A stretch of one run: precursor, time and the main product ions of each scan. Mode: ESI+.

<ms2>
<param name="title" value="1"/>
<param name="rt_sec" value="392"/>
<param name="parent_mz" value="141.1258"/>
<mz>95.971 96.994 97.967 98.969 104.047 105.039 109.006 112.101 113.964 115.053 117.055 117.068 118.016 127.052 128.061 138.050</mz>
<intensity>27.8 21.4 15.9 29.4 37.3 43.7 22.2 27.8 20.6 100.0 33.3 26.2 38.9 39.7 34.1 9.5</intensity>
</ms2>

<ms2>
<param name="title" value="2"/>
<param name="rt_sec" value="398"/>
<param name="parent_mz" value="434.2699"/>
<mz>120.079 132.100 169.133 197.128 198.132 217.134 229.155 247.165 279.170 295.190 295.691 296.197 297.199 342.181 367.270 393.250 395.265 396.267</mz>
<intensity>18.6 57.0 11.6 32.3 9.2 9.1 14.2 32.5 13.0 100.0 28.0 55.8 9.0 20.8 13.8 14.0 88.3 19.0</intensity>
</ms2>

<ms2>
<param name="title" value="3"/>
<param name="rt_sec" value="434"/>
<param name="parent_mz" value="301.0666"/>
<mz>95.084 96.087 105.068 130.065 141.011 142.014 142.973 143.954 144.986 170.968 171.976 172.981 173.972 174.974 188.978 189.979 190.975 299.211</mz>
<intensity>40.1 3.2 3.7 2.4 16.2 2.0 2.1 1.9 1.5 9.3 100.0 18.9 7.3 1.9 34.9 1.4 2.4 1.4</intensity>
</ms2>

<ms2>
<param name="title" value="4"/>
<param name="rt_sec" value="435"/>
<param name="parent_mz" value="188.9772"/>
<mz>95.047 98.950 99.968 100.074 100.929 103.053 105.042 105.068 106.072 116.968 118.943 118.964 124.965 127.975 128.937 135.944 141.966 171.975</mz>
<intensity>7.2 4.0 6.3 3.8 7.2 18.4 3.7 100.0 11.8 5.2 5.6 6.7 6.4 3.4 16.8 3.6 3.5 14.0</intensity>
</ms2>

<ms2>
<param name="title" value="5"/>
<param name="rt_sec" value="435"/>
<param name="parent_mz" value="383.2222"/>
<mz>95.083 97.074 114.982 117.068 128.106 143.073 144.080 145.083 157.081 240.149 241.152 383.223</mz>
<intensity>1.4 42.9 1.0 1.9 1.9 1.0 100.0 10.1 1.1 47.5 10.7 58.2</intensity>
</ms2>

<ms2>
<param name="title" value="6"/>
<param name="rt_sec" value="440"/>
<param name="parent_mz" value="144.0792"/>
<mz>97.966 100.076 103.052 104.046 112.083 115.053 116.058 117.066 118.062 119.954 124.966 126.044 127.050 128.047 128.060 129.049 142.063 144.080</mz>
<intensity>4.5 4.9 12.2 4.6 4.9 100.0 17.2 52.7 6.7 4.4 5.3 5.5 17.1 8.9 8.6 5.9 28.0 82.8</intensity>
</ms2>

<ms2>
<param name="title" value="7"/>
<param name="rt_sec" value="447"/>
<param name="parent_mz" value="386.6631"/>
<mz>104.061 105.069 144.081 148.075 189.995 191.995 240.141 248.001 267.099 268.100 269.099 294.059 295.066 297.065 298.068 339.055 340.064 383.227</mz>
<intensity>5.7 17.6 7.2 4.8 7.6 4.6 6.7 44.7 100.0 22.9 11.7 9.6 9.5 15.3 4.7 9.5 5.3 5.3</intensity>
</ms2>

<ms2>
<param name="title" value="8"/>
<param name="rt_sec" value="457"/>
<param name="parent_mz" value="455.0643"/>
<mz>95.083 96.088 105.068 143.955 171.976 172.984 173.973 198.998 255.984 267.063 284.065 312.032 313.033 314.029 323.039 357.001 398.882 400.877</mz>
<intensity>38.9 9.4 5.5 7.7 29.2 22.4 6.8 7.4 7.6 5.9 6.9 100.0 67.3 14.8 6.0 11.4 7.6 8.5</intensity>
</ms2>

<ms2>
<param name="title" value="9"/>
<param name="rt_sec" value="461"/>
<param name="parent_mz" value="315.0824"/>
<mz>95.084 96.088 111.042 129.976 155.026 156.028 171.975 184.984 185.991 186.995 187.985 199.001 199.998 202.993 203.995 204.989 206.152 211.000</mz>
<intensity>51.5 2.0 1.6 3.2 26.3 3.5 3.9 10.6 100.0 9.1 7.2 1.6 2.1 14.6 2.6 2.3 2.1 1.8</intensity>
</ms2>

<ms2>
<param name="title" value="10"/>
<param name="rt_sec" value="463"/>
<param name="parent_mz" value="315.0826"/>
<mz>95.083 96.086 105.046 105.068 139.108 154.014 155.027 156.031 172.982 181.021 184.982 185.991 186.991 187.990 202.995 203.997 297.075 313.234</mz>
<intensity>49.8 7.1 2.7 4.8 2.8 2.5 25.3 3.1 6.2 2.9 13.4 100.0 2.5 6.3 16.8 6.1 5.0 2.6</intensity>
</ms2>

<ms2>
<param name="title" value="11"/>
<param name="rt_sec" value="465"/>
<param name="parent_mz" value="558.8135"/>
<mz>124.079 128.069 129.091 131.087 133.084 144.080 153.100 168.108 180.105 190.121 215.108 232.133 233.137 250.143 276.124 405.199 550.299 558.813</mz>
<intensity>18.6 15.0 7.0 5.8 21.7 7.9 5.4 6.3 6.6 6.5 6.9 17.0 5.4 20.9 5.3 20.2 5.6 100.0</intensity>
</ms2>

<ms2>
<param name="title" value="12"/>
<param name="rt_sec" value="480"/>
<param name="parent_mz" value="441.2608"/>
<mz>107.048 128.105 141.957 148.075 156.100 200.101 206.154 240.139 250.143 269.186 296.065 363.713 364.212 364.716 407.218 430.239 432.255 441.262</mz>
<intensity>32.6 81.3 9.4 9.0 44.8 6.5 7.3 17.3 12.5 12.2 7.7 31.4 12.3 6.1 6.6 7.5 7.7 100.0</intensity>
</ms2>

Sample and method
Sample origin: Xenorhabdus
Mass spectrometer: impact
Preparation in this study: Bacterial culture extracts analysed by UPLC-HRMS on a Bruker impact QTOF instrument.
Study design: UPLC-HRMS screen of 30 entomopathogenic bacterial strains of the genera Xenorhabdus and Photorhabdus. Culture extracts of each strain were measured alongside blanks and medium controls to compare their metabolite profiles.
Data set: Xenorhabdus Photorhabdus GoetheUni
